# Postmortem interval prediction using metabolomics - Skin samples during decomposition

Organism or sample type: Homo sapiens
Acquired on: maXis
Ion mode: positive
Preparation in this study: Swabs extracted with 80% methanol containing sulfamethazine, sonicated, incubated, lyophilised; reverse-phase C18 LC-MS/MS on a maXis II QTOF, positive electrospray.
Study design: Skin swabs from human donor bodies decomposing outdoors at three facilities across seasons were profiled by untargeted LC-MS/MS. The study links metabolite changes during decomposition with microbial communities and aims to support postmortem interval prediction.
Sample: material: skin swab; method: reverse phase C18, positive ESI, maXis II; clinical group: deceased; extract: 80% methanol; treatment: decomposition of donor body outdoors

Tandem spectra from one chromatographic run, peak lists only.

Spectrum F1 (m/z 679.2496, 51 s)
164.0790/0.028; 337.0499/0.054; 337.1090/0.485; 338.1093/0.058; 365.1324/1.000; 366.0850/0.055; 366.1383/0.128; 367.1110/0.033; 368.1519/0.022

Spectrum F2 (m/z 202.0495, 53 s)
97.0700/0.250; 125.0627/0.189; 130.0816/0.037; 156.1387/0.193; 160.0066/0.095; 185.0758/0.162; 202.0507/1.000

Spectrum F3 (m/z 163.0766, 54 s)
105.0338/1.000; 135.0447/0.806; 149.9666/0.268

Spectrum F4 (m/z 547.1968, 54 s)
179.0015/0.047; 189.0578/0.036; 219.0517/0.047; 230.0562/0.081; 232.1150/0.044; 233.0657/0.250; 236.1420/0.063; 336.9648/0.040; 336.9939/0.030; 337.0850/0.765; 337.1105/1.000; 338.0537/0.044; 338.1076/0.246; 338.2708/0.054; 338.6928/0.028; 339.1115/0.095; 347.8366/0.059; 365.1582/0.100; 374.1566/0.047; 427.0650/0.035; 540.9753/0.044; 545.0410/0.047

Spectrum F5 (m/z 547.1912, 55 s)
205.1016/0.061; 231.1634/0.035; 233.0791/0.192; 234.0850/0.040; 319.0779/0.039; 335.0786/0.052; 337.1046/1.000; 338.1043/0.103; 339.1068/0.023; 365.1196/0.025; 365.1425/0.042; 399.2906/0.048; 417.7377/0.023; 462.4385/0.025

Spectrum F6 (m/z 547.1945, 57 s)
202.1304/0.054; 220.0485/0.030; 233.0735/0.109; 234.0817/0.050; 297.0659/0.029; 336.6736/0.024; 337.0374/0.062; 337.1036/1.000; 337.9975/0.028; 338.0361/0.043; 338.0673/0.075; 338.1155/0.239; 339.1174/0.036; 340.0938/0.027; 365.1313/0.072; 367.1429/0.027; 384.1451/0.036; 399.1341/0.030; 401.1060/0.048; 429.2936/0.057; 506.0933/0.031; 528.1490/0.025

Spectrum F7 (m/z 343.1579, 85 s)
97.9168/0.031; 105.0267/0.103; 149.0588/0.091; 163.0761/1.000; 164.0811/0.365; 183.0991/0.079; 185.1190/0.057; 220.9929/0.079; 341.2470/0.064; 343.1548/0.053

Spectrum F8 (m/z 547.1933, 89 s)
175.2242/0.066; 207.0542/0.066; 233.0278/0.074; 233.0678/0.169; 236.9623/0.093; 253.0065/0.063; 271.0222/0.092; 279.0826/0.066; 284.1116/0.111; 325.6932/0.050; 329.1694/0.070; 337.0117/0.050; 337.1035/1.000; 338.1095/0.273; 339.0536/0.048; 357.1584/0.048; 373.0407/0.058; 379.0967/0.036; 409.0245/0.052; 425.0455/0.048; 457.0571/0.028; 547.1924/0.044

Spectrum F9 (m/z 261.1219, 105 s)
127.0704/0.893; 137.0973/1.000

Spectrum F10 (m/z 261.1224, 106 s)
170.0637/0.091; 189.1700/0.082; 240.0163/0.121; 261.1204/1.000

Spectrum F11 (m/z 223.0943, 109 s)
87.9383/0.340; 101.0613/1.000; 114.9162/0.340; 129.9925/0.340; 163.9830/0.773; 172.0064/0.358; 186.0507/0.585

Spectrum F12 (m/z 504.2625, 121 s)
112.1095/0.053; 115.1088/0.080; 119.0682/0.077; 130.1260/0.095; 156.0727/0.080; 164.0302/0.100; 172.1324/0.140; 188.1345/0.056; 190.1087/0.153; 190.1433/1.000; 191.1255/0.130; 191.1506/0.095; 192.0973/0.082; 255.0831/0.076; 259.0555/0.082; 279.0675/0.053; 299.1210/0.056; 301.0385/0.064; 301.1308/0.080; 337.1000/0.107; 338.1000/0.067; 501.2454/0.062

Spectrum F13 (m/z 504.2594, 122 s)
83.8775/0.041; 91.0556/0.039; 95.0854/0.032; 112.1153/0.044; 130.1264/0.082; 137.0824/0.043; 154.1260/0.032; 172.1025/0.036; 172.1259/0.114; 172.1425/0.124; 187.1294/0.041; 189.0361/0.034; 190.1025/0.070; 190.1437/1.000; 191.1539/0.052; 253.0770/0.036; 286.0854/0.031; 289.1510/0.032; 298.0919/0.041; 322.1951/0.029; 337.1107/0.064; 341.9736/0.031

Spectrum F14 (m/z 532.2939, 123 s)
110.1236/0.045; 112.1098/0.128; 169.0853/0.050; 172.1373/0.118; 188.1388/0.206; 190.1454/1.000; 191.1481/0.203; 210.8956/0.121; 216.0459/0.088; 217.0483/0.138; 218.1113/0.121; 231.0459/0.090; 261.1196/0.048; 264.1340/0.138; 271.0319/0.098; 285.0705/0.068; 298.1252/0.123; 337.1176/0.111; 340.1248/0.058; 343.1263/0.048; 417.0788/0.083; 529.1139/0.053

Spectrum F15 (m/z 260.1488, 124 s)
100.0436/0.365; 145.9248/0.186; 146.0158/0.182; 146.0410/0.947; 147.0183/0.202; 151.0694/0.118; 187.0745/0.224; 187.1505/0.217; 215.1416/0.103; 223.1335/0.293; 235.0550/0.125; 242.0390/0.156; 242.0594/0.129; 242.1435/0.175; 242.1677/0.141; 243.1295/0.160; 260.1459/1.000

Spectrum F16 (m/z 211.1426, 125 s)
149.0607/0.245; 165.1364/0.240; 193.0385/0.375; 193.1095/0.159; 193.1353/1.000

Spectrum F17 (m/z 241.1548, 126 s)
98.8836/0.074; 177.1413/0.704; 180.0387/0.259; 183.0915/0.165; 205.0323/0.132; 217.0277/0.054; 223.0778/0.144; 223.1402/1.000; 224.1454/0.173

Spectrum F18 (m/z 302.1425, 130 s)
137.0595/0.933; 138.0581/0.407; 157.1314/0.313; 170.0606/0.220; 170.0939/1.000; 173.0631/0.287; 182.1547/0.233; 184.0771/0.347; 186.0495/0.527; 187.1759/0.260; 191.1830/0.573; 226.1492/0.353; 238.1176/0.307; 239.2328/0.320; 247.1382/0.340; 282.1004/0.293; 283.1642/0.347; 283.1869/0.353; 284.1548/0.473; 285.1488/0.413; 300.1907/0.373; 300.2196/0.360

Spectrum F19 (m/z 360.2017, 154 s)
86.0977/0.114; 105.0372/0.136; 128.0766/0.329; 144.1064/0.140; 147.1186/0.108; 157.0624/0.327; 163.0779/0.553; 173.0439/0.108; 173.1056/0.116; 174.0757/1.000; 175.0831/0.178; 182.1144/0.180; 191.1031/0.192; 209.0798/0.126; 209.1230/0.104; 240.0419/0.114; 256.2001/0.140; 264.1706/0.112; 311.1341/0.136; 314.2127/0.188; 326.2337/0.114; 358.2076/0.234

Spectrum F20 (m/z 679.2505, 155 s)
287.0809/0.025; 317.1500/0.020; 319.1400/0.020; 337.1066/0.451; 338.1089/0.065; 364.1840/0.024; 365.0390/0.035; 365.1357/1.000; 366.1340/0.108; 367.1354/0.051; 367.1747/0.026; 432.1184/0.021; 434.2119/0.025

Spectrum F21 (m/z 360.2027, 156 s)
101.0546/0.030; 105.0338/0.035; 128.0389/0.031; 128.0510/0.030; 128.0693/0.161; 148.0905/0.034; 156.0646/0.168; 157.0633/0.074; 163.0762/0.236; 164.0621/0.029; 164.0776/0.037; 174.0726/0.270; 175.0793/0.043; 186.0809/0.031; 251.1279/0.031; 270.1087/0.028; 273.1589/0.030; 299.0467/0.027; 314.1978/0.147; 342.2252/0.030; 358.2181/0.056; 360.2041/1.000

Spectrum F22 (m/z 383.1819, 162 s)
97.1023/0.721; 130.1093/0.529; 163.0725/0.606; 166.0620/0.586; 176.0741/0.615; 183.1022/0.798; 223.0950/0.894; 223.1183/0.500; 224.1173/0.519; 225.1086/0.500; 229.0912/0.673; 242.1504/0.510; 277.0691/0.644; 293.1595/0.519; 293.2039/0.663; 345.1645/0.490; 347.1621/0.865; 348.1694/0.702; 365.1736/0.865; 366.1701/0.731; 381.1607/0.913; 381.1999/1.000

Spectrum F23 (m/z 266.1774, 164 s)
121.0425/0.314; 161.0959/0.276; 163.1523/0.340; 175.1047/0.436; 179.1577/0.372; 192.1839/0.346; 194.1158/0.103; 207.1031/0.333; 230.1479/0.936; 231.1502/0.231; 233.0704/0.231; 237.0909/0.449; 247.1191/0.237; 248.1575/1.000; 249.1638/0.590; 266.1755/0.551

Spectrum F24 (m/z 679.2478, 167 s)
163.0358/0.020; 225.0559/0.021; 231.7773/0.021; 235.1625/0.022; 293.1427/0.029; 337.1008/0.354; 338.0922/0.065; 338.1892/0.020; 339.1008/0.029; 340.1818/0.027; 346.2586/0.021; 361.1287/0.021; 365.0535/0.044; 365.1356/1.000; 366.1346/0.155; 367.1298/0.023; 387.0959/0.024; 409.0833/0.024; 433.2404/0.021; 501.2189/0.021; 563.2654/0.022; 577.2308/0.026

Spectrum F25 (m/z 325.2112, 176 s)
136.0693/0.083; 169.0424/0.111; 172.1293/0.137; 180.0470/0.099; 181.0385/0.080; 183.0648/0.364; 183.1001/0.087; 242.0540/0.080; 252.1544/0.076; 269.0714/0.074; 285.0728/0.114; 286.0809/0.100; 288.1903/0.074; 289.1756/0.107; 291.2127/0.099; 305.1907/0.089; 306.1957/0.158; 307.2009/0.154; 308.2010/0.166; 309.1911/0.087; 323.2038/0.139; 325.2113/1.000

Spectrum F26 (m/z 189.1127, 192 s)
97.1002/0.052; 107.0788/0.081; 117.0918/0.038; 117.9245/0.022; 135.0714/0.064; 143.1107/0.060; 147.0930/0.049; 171.0934/0.084; 173.1023/0.137; 173.1187/0.264; 189.1146/1.000

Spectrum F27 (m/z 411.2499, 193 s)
99.0385/0.083; 157.0975/0.077; 189.1173/0.075; 209.0357/0.072; 213.1071/0.101; 218.1375/0.082; 224.1194/0.110; 225.1107/0.079; 237.1535/0.219; 238.1451/0.119; 240.0874/0.090; 249.1198/0.073; 287.1635/0.084; 319.2415/0.103; 347.0858/0.087; 347.2232/0.132; 357.2148/0.111; 365.2308/0.136; 393.2294/0.160; 395.2435/0.115; 409.2136/0.256; 411.2483/1.000

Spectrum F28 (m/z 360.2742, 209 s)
139.1078/0.031; 163.0738/0.219; 166.1327/0.031; 173.1240/0.064; 174.1097/0.033; 174.1487/0.218; 175.1510/0.064; 202.1434/0.038; 246.1673/0.247; 282.1950/0.043; 282.2087/0.044; 293.2171/0.032; 306.2027/0.034; 311.2216/0.059; 324.2130/0.068; 342.2278/0.158; 342.2654/0.078; 343.2343/0.032; 344.2369/0.035; 358.2152/0.047; 358.2602/0.098; 360.2724/1.000

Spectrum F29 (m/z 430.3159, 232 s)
100.0793/0.155; 101.0630/0.104; 116.0722/0.108; 118.0892/1.000; 146.0894/0.087; 170.1074/0.108; 184.1231/0.106; 217.1420/0.144; 226.1111/0.087; 227.1297/0.090; 240.1322/0.096; 244.1685/0.099; 258.1778/0.086; 290.1802/0.083; 306.2094/0.092; 410.3029/0.087; 412.3000/0.153; 413.2997/0.146; 414.2124/0.135; 414.2673/0.088; 428.3049/0.387; 430.3138/0.668

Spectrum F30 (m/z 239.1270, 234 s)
95.0871/0.452; 105.0373/0.976; 125.0447/0.389; 145.8800/0.143; 157.0831/0.492; 158.0744/0.341; 163.0738/1.000; 165.8309/0.198; 182.1139/0.349; 185.0608/0.143; 191.1826/0.437; 194.0916/0.429; 194.1548/0.516; 221.0609/0.317; 221.1517/0.476; 221.2017/0.230; 222.1059/0.587

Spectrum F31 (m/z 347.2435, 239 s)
95.0658/0.141; 105.0341/0.131; 114.0913/0.444; 135.1162/0.141; 163.1062/0.216; 164.0846/0.156; 181.1189/0.166; 187.1362/0.144; 203.1215/0.130; 210.1483/0.267; 211.1198/0.166; 211.1365/0.187; 217.1464/0.311; 224.1629/1.000; 242.1774/0.524; 275.2036/0.340; 276.2115/0.130; 293.2100/0.634; 295.2148/0.136; 311.2094/0.234; 329.2377/0.266; 345.2816/0.210

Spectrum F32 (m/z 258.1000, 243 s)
97.0995/0.263; 105.0339/1.000; 106.0424/0.409; 118.0917/0.257; 137.1030/0.281; 139.0706/0.304; 160.9861/0.281; 163.0758/0.900; 166.0930/0.281; 171.0883/0.298; 173.1344/0.281; 196.9791/0.333; 215.0177/0.269; 222.1341/0.287; 223.1652/0.316; 225.0740/0.310; 229.0700/0.281; 240.1230/0.509; 240.1503/0.631; 241.1250/0.357; 241.1757/0.573; 241.2388/0.246

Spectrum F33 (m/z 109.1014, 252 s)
99.4360/0.039; 109.1014/1.000

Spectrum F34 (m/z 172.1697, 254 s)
95.0885/0.454; 102.0944/0.454; 116.1103/1.000; 125.0935/0.393; 155.1095/0.862; 156.1042/0.408

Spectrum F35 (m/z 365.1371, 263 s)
157.0968/0.022; 158.1072/0.019; 161.1381/0.017; 187.0658/0.023; 209.1200/0.025; 233.1774/0.018; 236.1551/0.018; 243.0995/0.047; 251.1303/0.016; 273.1550/0.019; 275.1906/0.018; 276.2143/0.018; 277.2177/0.018; 287.1628/0.016; 293.2115/0.020; 323.2043/0.022; 346.2059/0.036; 348.2271/0.021; 349.2853/0.017; 363.1799/0.066; 363.2072/0.044; 365.1362/1.000

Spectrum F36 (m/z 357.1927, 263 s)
107.0839/0.083; 125.1004/0.185; 153.0873/0.071; 169.0853/0.090; 183.0988/0.077; 189.1124/1.000; 194.1266/0.086; 202.1392/0.213; 211.1300/0.158; 283.1693/0.073; 287.1141/0.083; 293.1785/0.097; 320.1471/0.093; 320.1976/0.073; 321.1853/0.145; 322.2090/0.122; 339.1649/0.110; 339.2152/0.159; 340.1603/0.092; 355.2367/0.179; 355.2638/0.144; 357.1931/0.142

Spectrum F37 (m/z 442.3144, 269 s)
125.0944/0.230; 133.0968/0.196; 172.1347/0.166; 173.1221/0.428; 194.1174/0.175; 201.1319/0.265; 207.0953/0.185; 211.1322/0.925; 233.0769/0.615; 239.1331/0.206; 257.1934/0.224; 293.2097/0.322; 311.2218/0.596; 326.2274/0.184; 327.2315/0.227; 328.2017/0.289; 424.2901/0.185; 426.2699/0.204; 426.3209/0.175; 440.2886/0.579; 440.3342/0.934; 442.3166/1.000

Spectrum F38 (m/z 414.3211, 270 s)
182.1894/0.242; 183.2016/0.133; 193.1515/0.128; 211.1332/0.126; 228.1925/0.669; 230.2014/0.125; 254.1478/0.138; 254.2115/0.142; 272.1883/0.455; 273.1918/0.226; 286.1898/0.149; 295.1958/0.136; 300.2192/0.285; 302.2094/0.129; 348.1926/0.130; 367.1963/0.158; 395.2497/0.132; 396.2872/0.140; 412.2378/0.185; 412.2758/0.880; 412.3534/0.138; 414.3153/1.000

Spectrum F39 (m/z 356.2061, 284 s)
95.0808/0.379; 97.0331/0.205; 100.1151/0.194; 151.0756/0.764; 169.0828/0.250; 171.0990/0.194; 178.1691/0.259; 187.0781/0.230; 189.1191/0.250; 194.0345/0.309; 197.0477/0.233; 220.1709/0.194; 222.1084/0.736; 264.2430/0.261; 301.1255/0.202; 318.2041/0.458; 336.1848/0.419; 336.2206/0.419; 338.1895/0.517; 338.2303/0.281; 339.2365/0.284; 354.2297/1.000

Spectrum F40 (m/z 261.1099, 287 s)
94.0750/0.025; 107.0825/0.013; 109.1080/0.031; 116.0640/0.026; 134.1055/0.021; 135.0978/0.019; 158.0614/0.020; 165.0828/0.020; 167.1006/0.016; 171.1057/0.022; 179.1503/0.014; 199.0434/0.023; 211.1869/0.016; 215.0259/0.016; 223.0745/0.023; 259.2079/0.023; 261.1093/1.000

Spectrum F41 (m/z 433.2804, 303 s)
95.0779/0.041; 137.0453/0.418; 138.0452/0.075; 163.0727/0.042; 170.1163/0.038; 243.1384/0.037; 243.1628/0.045; 246.1360/0.047; 267.2043/0.063; 277.2208/0.036; 278.1811/0.034; 280.2232/0.043; 283.1649/0.035; 285.1439/0.036; 293.2211/0.036; 352.2195/0.035; 396.2763/0.036; 415.2918/0.049; 431.2126/0.041; 431.3176/0.036; 431.3678/0.038; 433.2787/1.000

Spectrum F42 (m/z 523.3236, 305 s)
172.1311/0.141; 177.1127/0.081; 208.1275/0.078; 211.0955/0.124; 225.1598/0.101; 267.1552/0.109; 277.2181/0.125; 293.2145/0.091; 294.2251/0.083; 295.2383/0.089; 319.2335/0.081; 335.2249/0.087; 336.2213/0.091; 351.2159/0.085; 390.2741/0.084; 503.3350/0.116; 506.3434/0.081; 507.3283/0.149; 520.3484/0.077; 521.3105/0.188; 521.3929/0.173; 523.3224/1.000

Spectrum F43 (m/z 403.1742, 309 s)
95.0873/0.074; 111.0506/0.056; 149.0971/0.057; 168.0798/0.072; 181.0531/0.056; 193.0783/0.055; 197.1145/0.060; 229.1529/0.056; 231.2124/0.054; 233.0816/0.153; 246.1514/0.062; 265.1692/0.054; 277.2270/0.058; 297.2352/0.105; 327.2611/0.066; 332.1971/0.073; 351.2452/0.106; 384.1626/0.055; 388.2431/0.062; 401.2003/0.121; 401.2361/0.101; 403.1718/1.000

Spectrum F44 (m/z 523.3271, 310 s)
95.0864/0.264; 109.0953/0.161; 195.1018/0.187; 210.1067/0.124; 211.0948/0.258; 275.2023/0.180; 277.2214/0.281; 291.2040/0.140; 293.2097/0.126; 309.2414/0.523; 310.2647/0.141; 311.2560/0.250; 317.2003/0.157; 335.1944/0.131; 335.2220/0.352; 336.2281/0.131; 447.3355/0.139; 503.3466/0.136; 520.3173/0.140; 521.3495/0.482; 521.3843/0.631; 523.3213/1.000

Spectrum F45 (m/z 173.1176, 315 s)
109.0863/0.090; 109.1034/0.351; 119.0840/0.095; 155.0342/0.095; 155.1056/0.285; 164.0326/0.082; 173.1195/1.000

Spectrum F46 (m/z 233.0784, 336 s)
96.0935/1.000; 136.0107/0.265; 147.0854/0.456; 155.1409/0.456; 165.1324/0.338; 179.1050/0.397

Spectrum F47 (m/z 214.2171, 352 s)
109.0629/0.078; 116.0937/0.104; 116.9932/0.115; 134.0277/0.068; 135.1183/0.073; 161.1266/0.119; 167.1468/0.065; 177.1302/0.102; 181.1378/0.029; 196.1751/0.094; 197.1163/0.076; 199.1699/0.052; 214.2143/1.000

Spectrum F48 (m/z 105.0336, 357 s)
104.8982/0.023; 105.0314/1.000; 105.0683/0.135

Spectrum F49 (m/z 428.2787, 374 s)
97.0406/0.038; 97.1032/0.051; 113.0670/0.054; 121.0653/0.159; 125.0953/0.073; 133.0878/0.072; 177.1284/0.039; 189.1133/0.041; 192.1348/0.102; 215.1142/0.040; 258.1826/0.086; 290.2131/0.109; 308.2177/0.058; 312.1923/0.348; 313.2002/0.086; 330.2040/0.172; 410.2550/0.154; 411.2728/0.133; 412.2875/0.044; 426.2878/0.123; 426.3177/0.068; 428.2782/1.000

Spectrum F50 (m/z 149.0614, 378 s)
102.0432/0.084; 105.0357/0.456; 149.0575/1.000

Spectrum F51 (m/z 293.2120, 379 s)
95.0513/0.150; 99.0776/0.117; 143.0874/0.096; 147.0858/0.087; 149.1315/0.153; 151.1108/0.195; 157.0827/0.077; 161.1295/0.146; 171.1186/0.101; 173.1287/0.076; 177.1311/0.139; 179.1057/0.079; 179.1384/0.305; 189.1312/0.095; 229.1939/0.089; 241.1955/0.135; 259.2062/0.161; 275.2082/0.280; 276.1753/0.074; 277.2155/1.000; 279.2326/0.134; 291.2023/0.144

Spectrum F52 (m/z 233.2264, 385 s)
81.0717/0.471; 93.0722/0.490; 95.0714/0.229; 99.0404/0.312; 105.0599/0.363; 107.0809/0.427; 109.0788/0.076; 110.1088/0.382; 121.1013/0.490; 135.1196/1.000; 149.0965/0.191; 149.1203/0.306; 151.1510/0.408; 163.1511/0.535; 175.1014/0.344; 191.1850/0.338; 206.2057/0.344

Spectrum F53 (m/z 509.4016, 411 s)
105.0379/0.144; 133.0877/0.519; 175.1429/0.134; 177.1149/0.555; 183.1356/0.161; 183.2036/0.164; 184.0682/0.153; 189.1119/0.215; 229.1417/0.376; 283.1844/0.178; 297.2357/0.235; 315.2811/0.179; 327.1593/0.135; 327.1994/0.716; 328.2079/0.226; 337.2762/0.143; 489.3541/0.394; 490.3711/0.135; 506.2977/0.197; 507.3265/1.000; 507.4061/0.153; 509.3979/0.928

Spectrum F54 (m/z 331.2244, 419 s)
90.0530/0.107; 91.0587/0.074; 97.1045/0.040; 105.0289/0.043; 109.1064/0.071; 126.0447/0.048; 133.0865/0.041; 149.0550/0.387; 151.0946/0.135; 157.1044/0.051; 168.8007/0.044; 169.0965/0.057; 183.1475/0.048; 239.2348/0.040; 247.0847/0.044; 263.2412/0.053; 293.2787/0.043; 311.2935/0.044; 313.2302/0.045; 313.2651/0.115; 329.2560/0.053; 331.2217/1.000

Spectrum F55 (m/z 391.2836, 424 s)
111.0739/0.086; 113.0750/0.074; 133.0797/0.093; 153.0530/0.159; 166.9970/0.143; 167.0683/0.085; 179.1827/0.097; 193.1312/0.086; 195.0679/0.168; 195.1021/0.116; 214.1589/0.086; 245.1661/0.086; 257.2268/0.086; 277.1906/0.093; 286.1474/0.122; 357.2275/0.097; 375.2887/0.217; 375.3258/0.132; 389.2608/0.303; 389.3028/0.143; 389.3349/0.145; 391.2871/1.000

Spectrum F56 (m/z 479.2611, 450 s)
81.0515/0.160; 125.0104/0.162; 127.1111/0.171; 152.1046/0.153; 168.1155/0.184; 168.1492/0.262; 181.0896/0.164; 189.1120/0.200; 207.1044/0.193; 225.1133/0.219; 259.1292/0.149; 279.2198/0.211; 293.2106/0.333; 295.2115/0.153; 365.3138/0.153; 423.1957/0.313; 463.3093/0.180; 476.3255/0.248; 476.3598/0.342; 477.2704/0.151; 477.3248/0.335; 479.2624/1.000

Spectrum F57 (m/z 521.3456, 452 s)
125.0929/0.038; 163.1081/0.060; 177.1291/0.043; 213.1426/0.050; 223.1299/0.038; 240.1746/0.044; 241.1056/0.044; 241.1698/0.042; 252.2022/0.062; 277.2165/0.104; 278.2250/0.047; 295.2339/0.054; 296.2346/0.061; 349.2969/0.041; 377.1857/0.041; 377.2637/1.000; 378.2654/0.267; 379.2774/0.086; 504.3965/0.047; 518.4225/0.061; 519.3378/0.089; 519.3739/0.078

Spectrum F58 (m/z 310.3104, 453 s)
85.0993/0.086; 93.0672/0.095; 97.1054/0.098; 111.0802/0.098; 113.0942/0.089; 139.1037/0.086; 151.1140/0.082; 153.0995/0.098; 189.1112/0.099; 189.1562/0.089; 193.1071/0.111; 207.1355/0.086; 233.2318/0.096; 235.1780/0.137; 273.1898/0.099; 291.1246/0.086; 291.2011/0.121; 293.2069/0.202; 293.2834/0.086; 294.2111/0.118; 308.2868/0.111; 310.3107/1.000

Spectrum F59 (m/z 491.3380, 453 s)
95.0038/0.027; 125.1005/0.024; 138.0572/0.025; 181.0886/0.027; 193.0913/0.048; 197.1553/0.029; 209.0800/0.312; 210.0869/0.061; 211.0954/0.045; 235.1306/0.026; 291.2033/0.034; 293.2019/0.027; 295.2206/0.027; 319.2309/0.054; 320.2292/0.036; 321.2664/0.030; 343.2637/0.028; 437.2943/0.028; 489.1106/0.034; 489.3072/0.057; 489.3708/0.046; 491.3362/1.000

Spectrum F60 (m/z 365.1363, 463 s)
97.0608/0.127; 125.0993/0.225; 128.0665/0.331; 139.1495/0.211; 167.1049/0.134; 297.7473/0.127; 305.2423/0.197; 317.2236/0.289; 318.3685/0.127; 347.3181/0.218; 347.7182/0.134; 348.1838/0.282; 363.1554/0.359; 365.1315/1.000

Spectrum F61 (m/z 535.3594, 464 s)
95.0851/0.011; 121.0968/0.014; 141.1348/0.012; 176.1412/0.009; 182.1022/0.010; 190.1632/0.010; 196.0969/0.009; 221.1388/0.009; 229.1458/0.013; 242.2276/0.010; 250.2254/0.009; 252.1706/0.011; 253.1018/0.009; 262.2450/0.011; 265.1688/0.011; 297.2332/0.013; 311.2633/0.016; 335.2234/0.013; 377.2637/0.041; 519.4025/0.011; 533.3470/0.128; 535.3572/1.000

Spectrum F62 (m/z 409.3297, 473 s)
133.1100/0.185; 144.0895/0.150; 149.1228/0.141; 159.0911/0.134; 161.1303/0.152; 165.0951/0.180; 169.1179/0.141; 183.1348/0.208; 219.1366/0.190; 220.1248/0.131; 224.2481/0.143; 238.1439/0.134; 251.1696/0.199; 263.2340/0.157; 264.2331/0.131; 265.2275/0.122; 293.1630/0.223; 294.2809/0.208; 374.2997/0.145; 382.3275/0.126; 392.3356/0.134; 407.3146/1.000

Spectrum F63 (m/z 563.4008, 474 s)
133.0975/0.104; 161.0999/0.142; 169.1015/0.089; 181.1220/0.121; 181.1454/0.093; 207.1041/0.228; 207.1343/0.126; 252.1297/0.097; 267.1722/0.100; 275.2021/0.091; 277.2192/0.229; 279.2294/0.172; 283.2600/0.142; 295.2298/0.395; 335.2195/0.118; 547.3552/0.115; 560.4136/0.118; 561.3072/0.135; 561.3539/0.093; 561.3920/0.303; 561.4400/0.256; 563.3965/1.000
